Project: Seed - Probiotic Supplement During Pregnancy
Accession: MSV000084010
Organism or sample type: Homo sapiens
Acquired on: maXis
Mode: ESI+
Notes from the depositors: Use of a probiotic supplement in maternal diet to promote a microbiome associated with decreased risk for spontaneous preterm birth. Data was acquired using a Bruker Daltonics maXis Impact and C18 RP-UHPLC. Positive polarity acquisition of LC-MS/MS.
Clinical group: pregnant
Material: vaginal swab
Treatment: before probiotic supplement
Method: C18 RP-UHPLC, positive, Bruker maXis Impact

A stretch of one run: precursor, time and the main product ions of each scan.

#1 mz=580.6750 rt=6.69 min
mass/charge | I
89.0602 | 2
133.0841 | 4
144.0744 | 2
165.0906 | 2
177.1101 | 4
233.0671 | 2
247.2062 | 2
271.1515 | 1
277.0960 | 2
451.2305 | 2
495.2516 | 2
527.2912 | 2
536.6469 | 3
536.9764 | 6
537.3086 | 3
541.9645 | 2
578.3658 | 11
578.6693 | 8
578.8660 | 9
579.0034 | 6
579.1204 | 1
580.6733 | 100

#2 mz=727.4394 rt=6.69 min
mass/charge | I
89.0592 | 2
102.0664 | 1
121.0641 | 1
124.0783 | 1
133.0845 | 3
155.0973 | 1
165.0906 | 1
177.1115 | 1
247.2044 | 1
291.2313 | 1
724.4279 | 1
724.9305 | 1
727.4370 | 100

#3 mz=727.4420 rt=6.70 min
mass/charge | I
89.0592 | 1
102.0662 | 1
121.0641 | 1
133.0855 | 2
177.1121 | 1
247.2067 | 1
291.2334 | 1
724.4324 | 1
724.9338 | 1
727.4405 | 100

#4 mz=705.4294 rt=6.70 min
mass/charge | I
89.0584 | 1
121.0639 | 1
133.0855 | 2
177.1116 | 1
247.2061 | 1
291.2332 | 1
365.1382 | 1
662.3767 | 1
702.4171 | 1
702.9202 | 1
705.4266 | 100

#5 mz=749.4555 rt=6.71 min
mass/charge | I
89.0593 | 1
133.0846 | 2
177.1125 | 1
247.2046 | 1
291.2321 | 1
683.4102 | 1
683.9197 | 1
746.4407 | 1
746.9432 | 1
747.4449 | 1
749.4539 | 100

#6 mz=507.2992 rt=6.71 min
mass/charge | I
89.0579 | 4
102.0680 | 2
111.0443 | 3
121.0645 | 3
133.0851 | 6
155.0693 | 2
177.1102 | 4
189.0434 | 3
233.0687 | 6
251.0780 | 2
259.0836 | 2
271.1546 | 2
277.0957 | 4
331.1683 | 3
359.2096 | 2
419.2272 | 3
451.2245 | 2
493.2682 | 3
495.2634 | 5
505.2922 | 19
507.2971 | 100

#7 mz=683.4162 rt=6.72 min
mass/charge | I
89.0591 | 1
121.0642 | 1
133.0852 | 2
165.0904 | 1
177.1117 | 1
247.2068 | 1
291.2338 | 1
680.4064 | 1
680.9082 | 1
683.4136 | 100

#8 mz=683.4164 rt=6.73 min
mass/charge | I
89.0595 | 1
121.0641 | 1
124.0800 | 1
133.0851 | 1
177.1126 | 1
247.2057 | 1
291.2335 | 1
680.4065 | 1
680.9078 | 1
681.4203 | 1
683.4150 | 100

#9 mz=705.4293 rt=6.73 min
mass/charge | I
89.0592 | 1
121.0631 | 1
133.0857 | 1
177.1110 | 1
247.2058 | 1
365.1389 | 1
639.3878 | 1
702.4223 | 1
702.9235 | 1
703.4182 | 1
705.4280 | 100

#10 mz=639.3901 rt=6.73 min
mass/charge | I
89.0591 | 1
102.0666 | 1
121.0638 | 1
133.0849 | 1
177.1126 | 1
247.2060 | 1
291.2339 | 1
596.3358 | 1
636.3766 | 1
636.8817 | 1
639.3878 | 100

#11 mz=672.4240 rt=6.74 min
mass/charge | I
89.0597 | 11
133.0858 | 12
144.0758 | 6
166.0908 | 4
177.1125 | 8
247.2074 | 9
291.2341 | 7
363.1774 | 4
407.2071 | 7
451.2342 | 7
495.2613 | 7
639.3882 | 100
639.8900 | 72
640.3895 | 25
640.8912 | 8
647.3700 | 15
647.8724 | 9
648.3745 | 4
668.8865 | 9
669.3884 | 14
669.8898 | 10
670.3939 | 6

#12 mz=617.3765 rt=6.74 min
mass/charge | I
89.0591 | 1
121.0645 | 1
133.0851 | 2
165.0907 | 1
177.1128 | 1
247.2065 | 1
331.9565 | 1
393.9742 | 1
413.9791 | 1
415.9769 | 1
455.9914 | 1
475.9979 | 1
477.9935 | 2
540.0103 | 6
558.0234 | 2
574.3167 | 1
574.8250 | 1
614.3651 | 2
614.8693 | 1
615.3665 | 1
617.3748 | 100

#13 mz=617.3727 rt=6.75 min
mass/charge | I
89.0588 | 1
121.0630 | 1
133.0852 | 1
177.1128 | 1
247.2044 | 1
331.9543 | 1
351.9634 | 1
393.9727 | 2
413.9794 | 1
415.9737 | 1
455.9884 | 1
475.9926 | 2
477.9912 | 2
540.0087 | 6
558.0208 | 2
614.3624 | 1
614.8637 | 1
615.3693 | 1
617.3716 | 100

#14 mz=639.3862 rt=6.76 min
mass/charge | I
89.0588 | 1
121.0621 | 1
133.0852 | 1
177.1103 | 1
247.2035 | 1
291.2305 | 1
365.1367 | 1
636.3795 | 1
636.8859 | 1
637.3889 | 1
639.3848 | 100

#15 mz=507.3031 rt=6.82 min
mass/charge | I
121.0628 | 1
133.0802 | 1
233.0772 | 2
243.1147 | 1
257.1386 | 1
271.1468 | 1
463.2446 | 1
504.2996 | 3
504.7968 | 2
505.2945 | 4
507.3027 | 100

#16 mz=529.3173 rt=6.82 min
mass/charge | I
89.0576 | 2
102.0669 | 1
121.0600 | 2
122.0636 | 2
147.0796 | 2
243.1201 | 1
341.3052 | 3
473.3422 | 2
526.3135 | 4
526.6429 | 2
526.8139 | 2
526.9720 | 6
527.3170 | 4
529.3162 | 100

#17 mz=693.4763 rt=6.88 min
mass/charge | I
89.0587 | 2
133.0852 | 2
184.0748 | 1
379.1531 | 3
380.1552 | 1
661.9011 | 1
690.4175 | 22
690.9190 | 19
691.4202 | 8
691.9208 | 4
693.4755 | 100

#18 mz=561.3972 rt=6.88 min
mass/charge | I
561.3972 | 100

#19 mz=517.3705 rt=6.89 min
mass/charge | I
89.0592 | 1
133.0867 | 1
517.3705 | 100

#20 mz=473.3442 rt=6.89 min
mass/charge | I
472.2939 | 1
472.7998 | 1
473.3441 | 100

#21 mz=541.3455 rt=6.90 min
mass/charge | I
85.0990 | 1
89.0581 | 2
102.0659 | 1
133.0832 | 2
177.1114 | 1
233.0661 | 1
493.2556 | 1
538.3342 | 2
538.8297 | 1
539.3466 | 1
539.6417 | 1
541.3441 | 100

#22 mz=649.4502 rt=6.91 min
mass/charge | I
133.0836 | 2
337.1021 | 3
385.1775 | 1
645.9835 | 1
646.3883 | 37
646.8926 | 24
647.3924 | 11
647.8893 | 4
649.4510 | 100

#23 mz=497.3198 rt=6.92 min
mass/charge | I
80.0526 | 1
89.0590 | 4
133.0843 | 3
177.1111 | 1
189.0418 | 1
277.1001 | 1
379.1527 | 1
385.1768 | 1
397.1726 | 1
494.3163 | 3
494.7846 | 1
494.8185 | 1
495.3232 | 2
497.3191 | 100

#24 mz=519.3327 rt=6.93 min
mass/charge | I
517.3712 | 100
519.3316 | 88

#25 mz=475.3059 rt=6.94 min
mass/charge | I
472.2933 | 4
472.7962 | 3
473.3446 | 100
475.3045 | 97

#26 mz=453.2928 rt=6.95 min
mass/charge | I
89.0590 | 2
124.0784 | 1
133.0828 | 1
189.0400 | 1
385.1761 | 1
450.2825 | 5
450.7888 | 4
451.2881 | 2
453.2915 | 100

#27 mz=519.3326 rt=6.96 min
mass/charge | I
516.3281 | 2
516.8215 | 2
517.3706 | 45
519.3316 | 100

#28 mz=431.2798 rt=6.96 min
mass/charge | I
428.2664 | 5
428.7731 | 3
429.3177 | 100
431.2790 | 43

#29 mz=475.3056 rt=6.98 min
mass/charge | I
472.2969 | 5
472.7975 | 4
473.3432 | 42
475.3054 | 100

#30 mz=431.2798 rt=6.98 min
mass/charge | I
89.0581 | 3
133.0857 | 3
428.2697 | 8
428.7737 | 8
429.3171 | 93
431.2775 | 100

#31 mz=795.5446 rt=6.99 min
mass/charge | I
795.5455 | 100

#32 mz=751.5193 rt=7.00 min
mass/charge | I
751.5195 | 100

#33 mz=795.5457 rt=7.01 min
mass/charge | I
795.5453 | 100

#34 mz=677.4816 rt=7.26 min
mass/charge | I
325.1977 | 1
337.1038 | 2
343.2180 | 1
366.1436 | 1
675.4550 | 1
677.4805 | 100

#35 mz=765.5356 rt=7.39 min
mass/charge | I
763.5339 | 2
765.5355 | 100

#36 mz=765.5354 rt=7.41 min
mass/charge | I
451.2631 | 4
765.5337 | 100

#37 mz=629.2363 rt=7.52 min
mass/charge | I
261.1063 | 36
262.1165 | 6
287.0884 | 5
409.1240 | 30
410.1252 | 10
444.7989 | 5
468.6636 | 5
507.1990 | 10
629.2356 | 100

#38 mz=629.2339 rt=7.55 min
mass/charge | I
261.1099 | 48
262.1115 | 8
287.0827 | 7
409.1261 | 34
410.1259 | 7
507.1953 | 8
627.4171 | 5
629.2349 | 100

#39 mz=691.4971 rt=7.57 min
mass/charge | I
691.3818 | 6
691.4974 | 100

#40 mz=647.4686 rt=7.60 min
mass/charge | I
337.1093 | 5
645.4493 | 3
647.4693 | 100

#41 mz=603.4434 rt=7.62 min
mass/charge | I
601.4124 | 3
603.4440 | 100

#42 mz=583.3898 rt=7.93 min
mass/charge | I
580.8729 | 4
583.3912 | 100

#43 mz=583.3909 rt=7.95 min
mass/charge | I
177.1240 | 5
583.3931 | 100

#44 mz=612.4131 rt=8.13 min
mass/charge | I
283.2648 | 7
609.3436 | 38
610.3429 | 24
612.4130 | 100

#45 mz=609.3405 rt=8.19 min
mass/charge | I
606.3959 | 36
606.8966 | 29
607.3235 | 18
607.3953 | 11
609.3408 | 100

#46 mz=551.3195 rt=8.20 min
mass/charge | I
321.1766 | 2
393.1985 | 3
421.1844 | 2
449.2501 | 17
450.2595 | 4
451.2644 | 3
452.2698 | 3
477.2498 | 14
478.2513 | 6
493.2423 | 3
495.2553 | 5
549.2993 | 6
551.3185 | 100

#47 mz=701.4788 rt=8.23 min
mass/charge | I
184.0715 | 7
701.4828 | 100

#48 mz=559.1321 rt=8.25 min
mass/charge | I
135.0016 | 4
223.0632 | 3
559.1313 | 100

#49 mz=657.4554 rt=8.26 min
mass/charge | I
655.4271 | 3
657.4575 | 100

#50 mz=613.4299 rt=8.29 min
mass/charge | I
213.1140 | 3
610.3434 | 13
611.3502 | 5
611.4059 | 19
611.9080 | 10
613.4268 | 100

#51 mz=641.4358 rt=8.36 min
mass/charge | I
639.7111 | 3
641.4360 | 100

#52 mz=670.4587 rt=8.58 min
mass/charge | I
337.1022 | 3
670.4581 | 100

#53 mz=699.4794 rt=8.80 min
mass/charge | I
699.2525 | 2
699.4772 | 100

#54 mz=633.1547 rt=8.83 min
mass/charge | I
224.0661 | 1
283.0482 | 1
299.0633 | 1
343.0211 | 1
355.0661 | 1
356.0766 | 1
357.0669 | 4
358.0719 | 1
373.0966 | 1
633.1503 | 100

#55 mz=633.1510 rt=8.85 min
mass/charge | I
223.0644 | 2
224.0697 | 1
225.0505 | 1
227.0384 | 1
268.0040 | 1
281.0517 | 2
283.0459 | 1
285.0006 | 1
287.0034 | 1
355.0724 | 1
356.0590 | 1
357.0657 | 3
373.1035 | 1
598.4050 | 1
633.1517 | 100

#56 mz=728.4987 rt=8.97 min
mass/charge | I
724.9631 | 17
725.4924 | 28
725.8304 | 37
726.1645 | 20
726.5010 | 14
728.5000 | 100

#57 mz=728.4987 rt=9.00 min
mass/charge | I
724.9835 | 2
725.4974 | 10
725.8313 | 13
726.1738 | 10
726.4976 | 5
728.4969 | 100

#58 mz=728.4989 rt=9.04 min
mass/charge | I
284.8132 | 1
337.1060 | 3
725.4304 | 1
725.4976 | 5
725.8394 | 7
726.1702 | 6
726.5031 | 3
726.8326 | 2
728.4987 | 100

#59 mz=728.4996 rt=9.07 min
mass/charge | I
337.1056 | 3
725.5017 | 8
725.8358 | 9
726.1659 | 3
726.4980 | 4
726.8314 | 2
728.4996 | 100

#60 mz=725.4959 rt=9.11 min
mass/charge | I
284.8111 | 23
667.3281 | 25
723.3937 | 86
725.4980 | 100

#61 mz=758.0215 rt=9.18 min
mass/charge | I
184.0713 | 9
284.8118 | 3
758.0222 | 100

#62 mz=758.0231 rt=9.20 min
mass/charge | I
119.9557 | 2
184.0708 | 3
337.1118 | 2
756.5096 | 3
758.0220 | 100

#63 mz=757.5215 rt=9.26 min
mass/charge | I
117.9576 | 1
184.0742 | 1
184.8887 | 1
757.5196 | 100
